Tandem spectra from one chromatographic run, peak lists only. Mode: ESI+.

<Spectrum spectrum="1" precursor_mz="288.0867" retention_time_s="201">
<peak_mz>81.0355 288.0873 53.0423 103.0546 270.1397 140.0336 84.0453 79.0552 94.0295 77.0401 130.0511 86.0981</peak_mz>
<RelativeIntensity>100 16 13 8 4 4 3 3 3 2 2 2</RelativeIntensity>
</Spectrum>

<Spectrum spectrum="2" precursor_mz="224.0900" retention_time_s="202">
<peak_mz>208.0345 192.0018 207.0265 130.0594 138.0918 178.0807 121.0309 190.9939 73.0465 191.0069 164.1069 134.0116 132.0778 115.0064 53.0429 105.0747</peak_mz>
<RelativeIntensity>100 77 12 11 8 7 7 7 6 6 5 5 5 4 3 3</RelativeIntensity>
</Spectrum>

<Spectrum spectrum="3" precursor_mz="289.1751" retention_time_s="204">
<peak_mz>130.0867 84.0827 144.1008 182.0825 81.0355 56.0546 211.0901 55.0574 207.0815 243.1650 271.1082 154.0668 82.0666 243.1172 211.0747 131.0510 67.0558 98.0936</peak_mz>
<RelativeIntensity>100 54 25 12 10 8 8 6 5 5 5 5 4 4 4 3 3 2</RelativeIntensity>
</Spectrum>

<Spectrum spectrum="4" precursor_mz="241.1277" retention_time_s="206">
<peak_mz>151.1282 163.0840 149.1059 163.1213 223.1484 108.0445 151.0402 205.1375 161.1054 241.1285 109.0490 134.1006 91.0556 136.1029 147.0926 195.1107 195.1457 150.1114</peak_mz>
<RelativeIntensity>100 84 71 68 61 58 56 55 52 51 50 47 36 36 31 28 28 25</RelativeIntensity>
</Spectrum>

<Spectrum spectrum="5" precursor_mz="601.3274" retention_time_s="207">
<peak_mz>601.3311 583.1506 261.1212 228.1370 368.0870 171.1139 439.1772 341.0896 147.0747 286.1713 244.0789 371.1892 327.1182 583.2869 398.2168 431.2251 341.1238 70.0696</peak_mz>
<RelativeIntensity>100 35 30 29 26 20 15 15 14 14 12 12 11 11 10 10 10 10</RelativeIntensity>
</Spectrum>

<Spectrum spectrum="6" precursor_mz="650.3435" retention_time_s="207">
<peak_mz>650.3368 328.2029 214.1160 530.2993 447.2609 204.0865 429.2417 282.1829 446.2652 327.2061 418.2050 213.1243 531.2888 215.1229 233.1442 318.1120 86.0980 411.2287</peak_mz>
<RelativeIntensity>100 17 16 12 12 10 9 9 9 9 8 7 7 7 7 6 6 6</RelativeIntensity>
</Spectrum>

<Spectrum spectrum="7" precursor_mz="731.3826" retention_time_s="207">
<peak_mz>374.2305 731.3837 433.2444 471.1259 199.1815 471.3194 227.1727 471.1542 416.2788 524.1567 542.1763 696.1913 503.1219 471.2387 244.1349 415.2443 395.1068 713.3066</peak_mz>
<RelativeIntensity>100 98 64 49 45 37 30 29 25 24 22 21 21 20 17 16 16 14</RelativeIntensity>
</Spectrum>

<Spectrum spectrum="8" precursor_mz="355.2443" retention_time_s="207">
<peak_mz>239.1559 320.1427 256.1763 337.1064 243.0657 271.0617 215.0717 131.0491 121.0857 229.0471 250.9686 98.0621 141.0750 162.0777 191.0156 131.0028 185.0962 166.0811</peak_mz>
<RelativeIntensity>100 33 32 30 28 28 25 23 20 17 16 15 14 14 14 14 14 13</RelativeIntensity>
</Spectrum>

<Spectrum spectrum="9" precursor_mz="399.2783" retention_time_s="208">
<peak_mz>187.1073 70.0672 86.0979 185.1643 72.0821 167.0805 213.1539 206.0480 381.1596 284.1519 185.0887 210.0890 157.0906 266.1306</peak_mz>
<RelativeIntensity>100 43 16 15 11 7 4 3 3 3 3 2 2 2</RelativeIntensity>
</Spectrum>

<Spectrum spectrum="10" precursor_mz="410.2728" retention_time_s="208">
<peak_mz>197.1286 70.0664 410.2711 215.1354 115.0882 72.0822 216.1388 296.1977 392.1922 169.1264 169.1366 235.1480 393.2370 186.1229 149.0218 214.1578 136.0749 156.0798</peak_mz>
<RelativeIntensity>100 67 60 46 43 43 38 37 34 30 28 24 20 16 16 15 15 15</RelativeIntensity>
</Spectrum>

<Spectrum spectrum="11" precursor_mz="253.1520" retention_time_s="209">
<peak_mz>107.0617 135.0561 80.0523 163.0490 132.0826 148.9117 207.1171 165.1022 167.1138 106.0624 114.9983 193.1783 103.0566 72.0803 162.0617 53.0412 105.0728 225.0684</peak_mz>
<RelativeIntensity>100 97 64 59 23 20 19 17 14 14 11 11 11 10 10 9 8 8</RelativeIntensity>
</Spectrum>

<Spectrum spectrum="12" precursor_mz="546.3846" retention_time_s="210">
<peak_mz>199.1785 227.1755 316.2237 86.0973 203.1424 316.1504 231.1714 528.1824 199.1444 232.1642 197.1286 116.0644 69.0712 314.2032 298.1633 183.1200 72.0819 84.0439</peak_mz>
<RelativeIntensity>100 79 72 43 15 15 12 9 5 5 5 4 4 4 3 3 3 3</RelativeIntensity>
</Spectrum>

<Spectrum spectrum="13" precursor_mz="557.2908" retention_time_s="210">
<peak_mz>245.1138 200.1014 557.2916 358.1972 313.1899 183.0758 70.0677 89.0720 166.0481</peak_mz>
<RelativeIntensity>100 40 28 16 15 14 10 6 5</RelativeIntensity>
</Spectrum>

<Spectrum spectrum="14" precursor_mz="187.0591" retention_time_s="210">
<peak_mz>169.0469 129.0157 55.0205 141.0529 151.0367 67.0566 113.0186 123.0434 132.0797 69.0326 127.0369 95.0496 83.0145 81.0321 77.0378 53.0415 57.0351 152.0508</peak_mz>
<RelativeIntensity>100 26 18 17 9 8 8 7 6 6 6 5 5 5 4 4 3 3</RelativeIntensity>
</Spectrum>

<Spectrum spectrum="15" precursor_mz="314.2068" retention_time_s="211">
<peak_mz>70.0677 169.1339 197.1288 72.0834 217.1540 314.2083</peak_mz>
<RelativeIntensity>100 44 18 10 9 8</RelativeIntensity>
</Spectrum>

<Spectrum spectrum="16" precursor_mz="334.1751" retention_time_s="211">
<peak_mz>317.1473 334.1731 132.0814 178.0853 271.1424 187.0830 130.0654 84.0829 130.9994 289.1530 169.1340 216.0859 288.0826 91.0535 141.1013 186.1230 72.0837 137.0576</peak_mz>
<RelativeIntensity>100 84 60 59 52 45 36 23 16 13 12 11 11 10 9 8 7 7</RelativeIntensity>
</Spectrum>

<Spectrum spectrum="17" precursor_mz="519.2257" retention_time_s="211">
<peak_mz>280.1367 279.1325 70.0671 519.2231 84.0452 182.0865 199.1789 293.1297 129.0658 316.2304 227.1716 71.0693 224.0732 338.1498 240.0907 86.0970 279.1627 136.0733</peak_mz>
<RelativeIntensity>100 87 23 16 8 7 7 6 6 5 5 5 5 5 3 3 3 3</RelativeIntensity>
</Spectrum>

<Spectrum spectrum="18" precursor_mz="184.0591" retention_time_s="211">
<peak_mz>95.0110 138.0534 77.0415 71.9534 70.0673 67.0538</peak_mz>
<RelativeIntensity>100 26 10 3 3 3</RelativeIntensity>
</Spectrum>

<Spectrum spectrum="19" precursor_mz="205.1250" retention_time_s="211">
<peak_mz>87.1000 86.0966 149.0226 81.0724 87.0470 93.0749 77.0405 107.0824 133.0796 121.0284 115.0522 109.0268 95.0847 91.0509 91.0570 84.0822 121.0975 53.0057</peak_mz>
<RelativeIntensity>100 71 31 24 17 14 13 12 10 10 10 9 9 9 9 8 7 4</RelativeIntensity>
</Spectrum>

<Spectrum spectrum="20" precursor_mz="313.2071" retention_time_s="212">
<peak_mz>156.1012 138.0909 86.0636 110.0969 131.0008 109.0747 214.0629 166.0775 285.1174 86.0999 68.0519 207.0309 70.0661 96.0829 93.0678 91.0547 156.0658 130.9938</peak_mz>
<RelativeIntensity>100 20 16 14 10 6 5 4 4 4 4 3 3 3 3 3 3 3</RelativeIntensity>
</Spectrum>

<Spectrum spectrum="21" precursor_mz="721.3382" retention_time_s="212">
<peak_mz>279.1307 518.2173 721.3463 504.2436 240.0946 70.0656 518.2490 270.1382 213.1253 204.1424 336.1561 316.1883 187.1110 338.1397 279.1084</peak_mz>
<RelativeIntensity>100 51 13 8 8 6 6 4 4 4 3 3 3 2 2</RelativeIntensity>
</Spectrum>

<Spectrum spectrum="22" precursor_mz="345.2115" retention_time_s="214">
<peak_mz>86.0976 72.0833 175.1075 143.1194 157.0953 129.1010 229.0960 228.1307 171.1034 171.1150 269.1262 327.1731 69.0741 176.1317 70.0677 55.0575 143.0781 189.1230</peak_mz>
<RelativeIntensity>100 47 36 28 23 23 19 16 16 16 14 11 11 9 9 9 8 8</RelativeIntensity>
</Spectrum>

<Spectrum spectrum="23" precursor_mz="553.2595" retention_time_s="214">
<peak_mz>553.2648 182.0812 72.0829 136.0738 395.1924 159.0793 255.1011 354.1747 517.2288 244.1262 239.1014 296.1223 258.1482 469.2019 535.2483 269.1517 535.2801 287.1669</peak_mz>
<RelativeIntensity>100 18 13 13 12 11 9 9 9 8 8 8 7 7 7 7 7 6</RelativeIntensity>
</Spectrum>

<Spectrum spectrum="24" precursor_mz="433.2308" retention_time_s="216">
<peak_mz>433.2342 336.1812 197.1229 72.0831 86.0987 151.0853 239.1293 201.1141 173.0975 215.1319 173.1328 138.0626 286.1154 284.1281 256.1208 237.1178 183.1147 387.1596</peak_mz>
<RelativeIntensity>100 17 13 11 11 11 9 7 7 6 6 5 5 5 5 4 4 4</RelativeIntensity>
</Spectrum>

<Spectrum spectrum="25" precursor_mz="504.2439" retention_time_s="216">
<peak_mz>504.2382 226.1167 341.1755 389.1768 70.0671 389.1639 136.0747 227.0980 203.0921 86.0959 244.1308 261.1290 243.1137 187.1128 198.1199 235.0914 233.1327 469.1795</peak_mz>
<RelativeIntensity>100 45 30 27 24 18 17 15 13 11 10 10 9 8 8 7 7 7</RelativeIntensity>
</Spectrum>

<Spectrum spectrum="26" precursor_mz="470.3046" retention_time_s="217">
<peak_mz>470.3054 244.1292 239.1503 256.1768 211.1550 373.2480 197.1274 147.0715 70.0678 196.1426 130.0522 338.2182 213.1218 169.1324 112.0886 185.1077 327.2538 86.1019</peak_mz>
<RelativeIntensity>100 21 21 11 5 4 4 4 3 3 3 3 3 3 3 3 3 3</RelativeIntensity>
</Spectrum>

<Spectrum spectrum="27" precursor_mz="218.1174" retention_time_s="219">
<peak_mz>81.0349 200.1286 53.0425 84.0816 91.0564 86.0056 130.9941 55.0555 156.0983 128.1117 123.0809 55.0627 77.0367 132.0550 130.0726 108.0380 101.0266 97.0620</peak_mz>
<RelativeIntensity>100 37 16 13 10 8 7 7 7 5 5 4 3 2 2 2 2 2</RelativeIntensity>
</Spectrum>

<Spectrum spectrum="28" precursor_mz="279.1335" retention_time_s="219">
<peak_mz>149.0231 152.0687 123.0452 206.1151 201.0450 121.0298 107.0494 251.1399 279.1307 65.0408 93.0346 135.0429 72.0816 173.0481 157.0949 77.0407 171.0338 57.0731</peak_mz>
<RelativeIntensity>100 27 18 11 11 10 8 7 6 5 5 4 4 3 3 3 2 2</RelativeIntensity>
</Spectrum>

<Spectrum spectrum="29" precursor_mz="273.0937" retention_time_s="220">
<peak_mz>273.0945 227.0830 255.0783 185.0687 199.0807 157.0766 70.0672 209.0582 182.0654 200.0728 245.1019 131.0530 198.0806 84.0801 56.0556 256.1117 209.0712 184.0876</peak_mz>
<RelativeIntensity>100 39 29 28 15 15 14 14 12 12 11 10 8 8 8 8 7 6</RelativeIntensity>
</Spectrum>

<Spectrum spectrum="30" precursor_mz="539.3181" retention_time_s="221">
<peak_mz>539.3132 244.1284 197.1285 147.0765 169.1333 70.0666 227.0988 343.1937 130.0490 440.2493 296.1917 278.1889 72.0826 200.1026 393.2500 210.1056</peak_mz>
<RelativeIntensity>100 98 21 18 16 12 10 8 5 5 4 3 3 2 2 2</RelativeIntensity>
</Spectrum>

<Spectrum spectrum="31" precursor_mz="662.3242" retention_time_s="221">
<peak_mz>662.3263 323.1308 408.2260 156.0753 436.2165 507.2557 227.1129 209.0951 200.1377 207.1013 644.3146 181.0993 183.1127 645.2927 660.2235 616.3221 454.2374 110.0724</peak_mz>
<RelativeIntensity>100 17 14 7 7 6 5 4 3 3 3 3 2 2 2 1 1 1</RelativeIntensity>
</Spectrum>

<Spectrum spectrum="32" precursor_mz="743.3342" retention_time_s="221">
<peak_mz>244.1280 504.2463 233.1274 227.1029 147.0743 407.1994 261.1224 597.2274 472.2219 725.3303 426.1558 337.1531 130.0459 70.0686 337.1385 500.2305 240.0900 472.2036</peak_mz>
<RelativeIntensity>100 46 22 11 9 9 8 7 7 7 7 6 5 5 4 4 4 4</RelativeIntensity>
</Spectrum>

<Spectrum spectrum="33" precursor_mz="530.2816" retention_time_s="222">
<peak_mz>231.0959 173.1277 201.1191 210.1089 70.0667 530.2886 300.2029 330.1474 330.1689 300.1713 128.1089 512.2352 440.1326 376.1879 72.0825 195.0334 300.1786 260.1043</peak_mz>
<RelativeIntensity>100 29 29 17 14 10 9 6 6 5 5 4 3 3 3 3 3 2</RelativeIntensity>
</Spectrum>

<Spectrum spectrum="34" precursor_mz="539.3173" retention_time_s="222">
<peak_mz>539.3130 244.1301 197.1277 70.0671 210.1125 147.0755 169.1332 227.1062 130.0509 201.1059 296.1997 271.1021 200.1110 226.1242 200.0955 440.2566 343.1990 522.3207</peak_mz>
<RelativeIntensity>100 66 13 12 11 9 8 5 5 5 4 3 3 3 3 3 3 3</RelativeIntensity>
</Spectrum>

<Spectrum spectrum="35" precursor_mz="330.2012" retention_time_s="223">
<peak_mz>187.1432 70.0677 229.1527 116.0730 86.0978 171.1110 74.0620 142.1210 143.1180 215.1391 209.0768 166.0519 330.2020 84.0452 199.1032 101.0755 57.0361 153.1018</peak_mz>
<RelativeIntensity>100 39 36 27 22 19 18 16 9 8 8 8 8 6 6 5 5 5</RelativeIntensity>
</Spectrum>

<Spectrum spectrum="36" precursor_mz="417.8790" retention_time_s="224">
<peak_mz>210.1114 400.2058 400.1635 86.0961 70.0668 294.1484 258.0030 182.0842 164.0699 200.0982 383.1004 56.0555 84.0459 147.0426 138.0495 265.0894 219.1310 211.1105</peak_mz>
<RelativeIntensity>100 58 45 24 22 20 19 16 15 12 11 11 11 10 10 9 9 8</RelativeIntensity>
</Spectrum>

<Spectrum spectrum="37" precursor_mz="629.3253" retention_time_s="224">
<peak_mz>210.1129 211.1151 420.2199 419.2157 629.3174 286.1760 317.1143 611.2670 263.1340 467.2063</peak_mz>
<RelativeIntensity>100 41 20 9 7 4 3 3 2 2</RelativeIntensity>
</Spectrum>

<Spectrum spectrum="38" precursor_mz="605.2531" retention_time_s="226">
<peak_mz>605.2553 263.1437 343.1310 476.2211 286.1798 217.0915 264.1425 476.2054 70.0664 333.1626 333.1312 513.1154 266.1359 436.1813 155.1138 569.2714 247.0739 170.0388</peak_mz>
<RelativeIntensity>100 28 15 13 11 9 8 8 6 6 5 5 5 5 4 3 3 3</RelativeIntensity>
</Spectrum>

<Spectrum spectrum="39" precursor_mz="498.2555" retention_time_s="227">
<peak_mz>355.1587 498.2545 227.1077 255.1344 199.1050 70.0667 144.0994 254.1562 244.1285 209.0926 327.1771 254.1438 84.0460 181.0994 272.1617 167.0707 187.1011 263.1312</peak_mz>
<RelativeIntensity>100 93 73 58 49 47 28 28 22 20 15 15 12 12 11 10 9 9</RelativeIntensity>
</Spectrum>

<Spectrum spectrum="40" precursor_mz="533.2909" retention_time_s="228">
<peak_mz>263.1396 515.2902 333.1798 497.2452 270.1471 370.0598 202.0858 449.2364 348.1648 189.1280 245.1270 479.2690 235.1152 126.0616 286.1678 439.1561 70.0672 143.1153</peak_mz>
<RelativeIntensity>100 77 60 53 52 45 41 39 34 31 29 29 24 24 22 22 22 22</RelativeIntensity>
</Spectrum>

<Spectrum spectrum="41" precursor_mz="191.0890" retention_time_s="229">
<peak_mz>101.0233 73.0308 55.0218 73.0663 55.0565 73.0419 56.9665 175.0838 131.0050 98.9784 77.0441 176.0969 70.0719 72.0844 65.0426 132.0631 175.0964</peak_mz>
<RelativeIntensity>100 48 27 23 16 13 9 8 8 8 8 7 6 4 4 4 2</RelativeIntensity>
</Spectrum>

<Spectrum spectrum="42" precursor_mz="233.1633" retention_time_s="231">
<peak_mz>233.1644 175.1201 147.0894 187.1190 215.1163 120.0794 171.1019 173.1073 146.0834 161.1020 174.1157 150.1095 190.1094 171.0850 163.1261 145.0738 131.0579 161.1107</peak_mz>
<RelativeIntensity>100 22 19 19 13 11 11 10 9 9 9 8 8 8 8 7 7 7</RelativeIntensity>
</Spectrum>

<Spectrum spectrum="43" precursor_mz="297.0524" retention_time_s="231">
<peak_mz>281.0516 248.9910 265.0241 253.0670 207.0317 203.0000 177.0643 265.0065 192.9832 253.0560 190.9974 207.0224 205.0148 251.0383 283.0286 133.0142 73.0459 249.0322</peak_mz>
<RelativeIntensity>100 82 44 36 24 22 20 20 18 17 17 16 15 14 13 12 10 9</RelativeIntensity>
</Spectrum>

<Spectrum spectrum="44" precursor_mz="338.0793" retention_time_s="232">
<peak_mz>253.0623 297.0534 208.9999 251.0489 221.0409 125.0714 153.0670 181.0078 126.0008 123.9841 211.0181 167.1133 154.0004 269.0616 283.0384 279.0612 151.9703 235.0107</peak_mz>
<RelativeIntensity>100 46 39 12 5 5 5 5 5 5 3 3 3 3 3 3 3 3</RelativeIntensity>
</Spectrum>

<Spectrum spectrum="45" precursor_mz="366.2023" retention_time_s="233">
<peak_mz>120.0805 219.1478 72.0824 247.1368 103.0521 201.1260 348.1599 93.0718 348.1964 77.0428 348.2107 55.0565 105.0740 176.1028</peak_mz>
<RelativeIntensity>100 62 16 12 9 9 7 3 3 3 2 2 2 2</RelativeIntensity>
</Spectrum>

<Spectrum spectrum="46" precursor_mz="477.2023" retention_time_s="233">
<peak_mz>281.0802 235.0746 477.2028 459.1356 253.0862 84.9599 311.0662 299.0925 197.1264 263.0588 130.0563 281.0217 459.1868 253.1210 431.1795 233.0648 138.0206 293.1123</peak_mz>
<RelativeIntensity>100 38 15 14 8 8 7 6 5 4 4 4 3 3 3 3 3 2</RelativeIntensity>
</Spectrum>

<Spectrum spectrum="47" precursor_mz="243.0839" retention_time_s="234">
<peak_mz>98.0603 70.0681 197.1296 126.0568 84.0447 243.0877 137.0479 200.1318 129.0653 152.0412 179.0631 225.1032 56.0571 86.0998 197.0587 65.0414 72.0849 109.0793</peak_mz>
<RelativeIntensity>100 62 59 44 40 35 33 30 16 14 13 13 12 10 8 7 5 4</RelativeIntensity>
</Spectrum>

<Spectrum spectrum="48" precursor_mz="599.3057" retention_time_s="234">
<peak_mz>244.1286 358.1661 147.0774 225.1227 300.1601 199.1807 197.1275 209.0916 86.0982 70.0672 181.0990 130.0500 227.1723 355.1581 331.1382 340.1618 227.0926 84.0478</peak_mz>
<RelativeIntensity>100 27 25 14 12 12 12 9 9 9 9 8 8 6 5 5 4 4</RelativeIntensity>
</Spectrum>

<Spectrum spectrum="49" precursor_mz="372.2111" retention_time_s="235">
<peak_mz>128.0714 268.0011 267.0014 227.1399 197.1297 251.9672 282.0534 148.0615 84.0459 356.0730 73.0481 240.1385 129.0657 86.0978 210.0996 250.9655 266.0203 69.0738</peak_mz>
<RelativeIntensity>100 41 27 25 25 24 23 21 19 16 16 13 13 12 10 9 9 8</RelativeIntensity>
</Spectrum>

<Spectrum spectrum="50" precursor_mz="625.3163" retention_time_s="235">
<peak_mz>326.1715 209.0920 181.0959 300.1875 118.0849 280.1692 197.1272 425.2494 348.1466 70.0677 326.2071 267.1354 116.0708 308.1577 607.1992 215.1389 311.0618 453.2293</peak_mz>
<RelativeIntensity>100 63 43 26 25 12 12 11 11 11 11 10 10 9 9 8 7 7</RelativeIntensity>
</Spectrum>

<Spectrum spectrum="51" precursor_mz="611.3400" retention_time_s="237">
<peak_mz>286.1764 155.0818 116.0684 127.0864 209.0953 593.1949 70.0677 229.1553 181.0941 143.1203 182.0848 326.1621 390.1739 136.0785 316.1897 253.0985 240.1627 317.1853</peak_mz>
<RelativeIntensity>100 22 14 13 12 11 10 10 10 10 9 8 7 5 5 4 4 4</RelativeIntensity>
</Spectrum>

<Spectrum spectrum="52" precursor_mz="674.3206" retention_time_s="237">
<peak_mz>348.1537 349.1570 674.3215 249.0867 250.0844 331.1328 364.1110 232.0769</peak_mz>
<RelativeIntensity>100 86 18 12 6 3 3 3</RelativeIntensity>
</Spectrum>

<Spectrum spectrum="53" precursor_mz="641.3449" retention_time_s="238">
<peak_mz>316.1869 253.1298 185.0936 235.1160 70.0677 156.0773 364.1585 219.1330 157.0971 173.1279 233.1643 116.0695 201.1213 110.0716 298.1724 120.0822 203.1055</peak_mz>
<RelativeIntensity>100 21 14 9 7 7 6 6 6 4 3 3 3 3 2 2 2</RelativeIntensity>
</Spectrum>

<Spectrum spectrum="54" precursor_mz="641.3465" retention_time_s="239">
<peak_mz>316.1872 641.3378 253.1296 185.0922 219.1325 235.1208 70.0661 156.0794 157.0971 173.1282 116.0698 298.1798 363.1766 364.1548 639.3005 623.3240 381.1949 201.1213</peak_mz>
<RelativeIntensity>100 55 17 13 10 9 8 6 6 5 3 3 3 3 3 2 2 2</RelativeIntensity>
</Spectrum>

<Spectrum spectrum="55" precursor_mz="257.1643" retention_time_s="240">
<peak_mz>121.0643 77.0405 137.1077 91.0575 93.0726 103.0528 102.9297 70.0671 181.0865 220.0251 175.1187 216.0772 53.0446 86.0355 182.1072 56.9684 51.0273</peak_mz>
<RelativeIntensity>100 71 57 31 27 25 17 16 10 8 8 6 6 5 5 4 2</RelativeIntensity>
</Spectrum>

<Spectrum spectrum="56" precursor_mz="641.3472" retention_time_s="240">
<peak_mz>316.1862 253.1261 185.0926 219.1354 173.1285 70.0671 235.1176 157.0958 156.0759 116.0725 298.1683 120.0783 101.0709 261.1637 402.1962 494.2560 389.2212 252.0880</peak_mz>
<RelativeIntensity>100 12 11 10 8 8 7 7 7 6 4 3 3 3 2 2 2 2</RelativeIntensity>
</Spectrum>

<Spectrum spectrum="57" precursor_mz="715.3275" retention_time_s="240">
<peak_mz>390.1654 182.0811 209.0910 181.0955 326.1774 715.3343 165.0556 136.0756 118.0858 372.1287 358.2057 70.0671 326.2006 390.0968 358.1561 134.0405 326.1472 279.1343</peak_mz>
<RelativeIntensity>100 56 42 30 26 16 14 12 9 7 7 6 5 4 3 3 3 3</RelativeIntensity>
</Spectrum>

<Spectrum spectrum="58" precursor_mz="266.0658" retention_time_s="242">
<peak_mz>165.0181 65.0404 174.0542 121.0269 202.0463 93.0349 97.0299 119.0112 230.0460 248.0625 128.0448 176.0314 149.0246 103.0499 91.0577 156.0397 120.0483 102.0567</peak_mz>
<RelativeIntensity>100 48 39 35 20 16 14 13 11 10 7 6 5 5 4 4 4 4</RelativeIntensity>
</Spectrum>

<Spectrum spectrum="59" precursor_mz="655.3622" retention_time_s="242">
<peak_mz>330.2003 187.1454 390.1581 199.1063 215.1403 233.1455 70.0673 116.0714 171.1141 182.0831 209.0919 181.1004 330.1106 165.0497 451.1165 385.1614 655.3570 136.0798</peak_mz>
<RelativeIntensity>100 17 16 15 13 11 9 8 7 7 6 5 4 4 3 3 3 3</RelativeIntensity>
</Spectrum>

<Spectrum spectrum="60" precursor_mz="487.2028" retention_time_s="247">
<peak_mz>86.0977 247.1275 354.1675 326.1737 84.0462 195.0698 487.1981 213.0834 201.1076 308.1551 167.0756 210.0869 102.0536 313.1110 241.0798 134.0434 129.0627 158.0945</peak_mz>
<RelativeIntensity>100 75 51 25 18 16 15 12 11 9 9 9 8 6 6 6 6 5</RelativeIntensity>
</Spectrum>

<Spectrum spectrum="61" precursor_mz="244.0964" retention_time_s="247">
<peak_mz>81.0346 244.0954 122.0684 53.0427 152.0665 104.0548 168.0846 77.0408 103.0558 70.0670 51.0258 184.9923 94.0713 167.0672 153.0496 124.0809 121.0638 97.0264</peak_mz>
<RelativeIntensity>100 33 17 15 9 8 7 7 6 5 5 5 3 3 3 3 3 3</RelativeIntensity>
</Spectrum>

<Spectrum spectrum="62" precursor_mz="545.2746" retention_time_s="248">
<peak_mz>244.1297 375.1717 545.2721 147.0751 227.1036 201.1058 213.1147 130.0494 70.0666 171.1134 257.1299 144.1042 229.1068 527.2615 245.1166 380.1768 296.0577 156.0717</peak_mz>
<RelativeIntensity>100 28 22 17 9 8 7 6 6 5 4 4 3 3 3 2 2 2</RelativeIntensity>
</Spectrum>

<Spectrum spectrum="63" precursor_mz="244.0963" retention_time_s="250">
<peak_mz>81.0349 53.0413 198.0952 167.0800 122.0674 78.0473 77.0364 82.0632 139.0381 121.0624 117.0711 103.0516 95.0859 205.0163 198.0764 170.0805</peak_mz>
<RelativeIntensity>100 15 9 6 5 5 4 4 3 3 3 3 2 2 2 2</RelativeIntensity>
</Spectrum>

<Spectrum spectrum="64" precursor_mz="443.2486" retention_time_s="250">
<peak_mz>72.0825 233.1103 169.1338 197.1276 183.1129 70.0678 310.1727 282.1751 247.1299 211.1035 213.1614 310.1938 55.0572 187.1002 215.1003 310.2149 425.2434 86.1007</peak_mz>
<RelativeIntensity>100 69 67 50 45 43 26 19 16 15 14 14 13 11 11 10 10 9</RelativeIntensity>
</Spectrum>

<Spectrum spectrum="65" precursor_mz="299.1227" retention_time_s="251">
<peak_mz>70.0668 209.0916 181.0982 84.0467 188.0930 283.0437 250.9824 267.0190 209.0275 125.0708 253.1201 136.0903 205.0002 128.0446 84.0831 235.0864 156.1395 180.0867</peak_mz>
<RelativeIntensity>100 84 72 47 33 33 29 21 19 12 11 11 10 9 9 8 8 8</RelativeIntensity>
</Spectrum>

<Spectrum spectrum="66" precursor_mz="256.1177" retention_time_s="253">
<peak_mz>182.0412 238.1055 124.0389 208.1095 154.0509 136.0381 96.0460 184.0607 164.0372 162.1014 148.0868 134.0678 152.0535 192.1063 126.0561 73.0298 55.0218 55.0568</peak_mz>
<RelativeIntensity>100 65 61 24 23 20 19 18 16 16 11 10 10 10 10 10 10 9</RelativeIntensity>
</Spectrum>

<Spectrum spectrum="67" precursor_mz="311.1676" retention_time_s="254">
<peak_mz>110.0724 152.0807 180.0819 93.0475 197.1240 86.0972 221.0891 83.0624 265.0985 239.1442 134.0730 168.1037 197.1401 72.0848 265.1601 164.0667 191.0031 219.0686</peak_mz>
<RelativeIntensity>100 45 17 14 14 14 11 11 10 9 7 7 6 6 6 6 6 5</RelativeIntensity>
</Spectrum>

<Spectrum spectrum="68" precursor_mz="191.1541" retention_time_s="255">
<peak_mz>191.1519 149.1059 150.1137 121.0739 163.1211 109.0743 161.1058 135.0919 134.0842 108.0696 133.0757 147.0918 107.0604 176.1280 175.1221 148.0994 80.0509 137.1049</peak_mz>
<RelativeIntensity>100 54 12 7 6 6 6 5 4 4 4 4 3 3 3 3 3 3</RelativeIntensity>
</Spectrum>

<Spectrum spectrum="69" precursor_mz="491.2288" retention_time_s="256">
<peak_mz>491.2284 363.1625 399.0985 341.1379 295.0980 195.0844 337.1369 317.1302 313.0594 312.2035 150.1002 473.1306 437.2474 169.0558 362.1667 334.1649 228.0740 213.1269</peak_mz>
<RelativeIntensity>100 11 9 6 5 4 4 4 4 4 4 3 3 3 3 3 2 2</RelativeIntensity>
</Spectrum>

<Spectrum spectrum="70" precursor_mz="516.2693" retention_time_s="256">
<peak_mz>86.1000 401.1960 427.2380 427.2103 270.1106 225.1084 230.1588 401.2257 294.1742 356.1891 84.0405 288.1429 498.1972 215.1440 70.0665 354.0788 181.0934 219.1403</peak_mz>
<RelativeIntensity>100 89 87 65 65 55 48 42 41 40 39 36 35 31 31 30 28 23</RelativeIntensity>
</Spectrum>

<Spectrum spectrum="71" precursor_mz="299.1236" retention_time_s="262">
<peak_mz>70.0673 209.0907 181.0961 84.0454 283.0447 125.0705 188.0901 250.9838 156.1385 180.9946 267.0162 205.9931 149.0688 192.9927 281.0567 193.0050 209.0065 153.0992</peak_mz>
<RelativeIntensity>100 96 89 42 20 15 13 11 7 7 7 6 6 6 5 4 4 4</RelativeIntensity>
</Spectrum>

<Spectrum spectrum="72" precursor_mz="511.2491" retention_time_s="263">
<peak_mz>267.1682 368.1529 144.0992 240.1015 195.0735 129.0623 70.0680 368.1680 292.1358 240.0876 101.0667 368.2003 493.1846 493.2144 493.2520 257.0972 254.1423 247.1035</peak_mz>
<RelativeIntensity>100 69 50 33 27 27 17 16 14 13 12 11 11 11 11 11 10 10</RelativeIntensity>
</Spectrum>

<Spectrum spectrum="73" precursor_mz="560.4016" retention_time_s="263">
<peak_mz>199.1418 171.1485 316.2227 72.0813 542.1782 245.1854 217.1581 300.0791 542.2619 86.0979 143.1482 227.1703 245.1711 298.2094 297.1356 199.1884 173.1232 217.1707</peak_mz>
<RelativeIntensity>100 87 66 27 17 16 12 11 11 9 9 8 6 6 6 5 5 4</RelativeIntensity>
</Spectrum>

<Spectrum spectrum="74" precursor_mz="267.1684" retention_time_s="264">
<peak_mz>267.1706 154.0888 130.9992 250.9706 165.0675 110.0634 137.0540 132.0564 131.0576 178.9603 119.0890 115.0564 249.0911 106.0702 103.0567 56.9657 195.0193 80.0486</peak_mz>
<RelativeIntensity>100 70 53 49 46 32 24 24 24 21 17 17 16 16 16 16 14 14</RelativeIntensity>
</Spectrum>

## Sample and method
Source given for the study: vinegar
Acquired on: Agilent 5977B,  TripleTOF5600
Material: commercial vinegar
Study: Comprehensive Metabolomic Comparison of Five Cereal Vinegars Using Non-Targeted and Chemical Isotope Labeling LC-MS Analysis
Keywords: GC-MS, LC-MS
Repository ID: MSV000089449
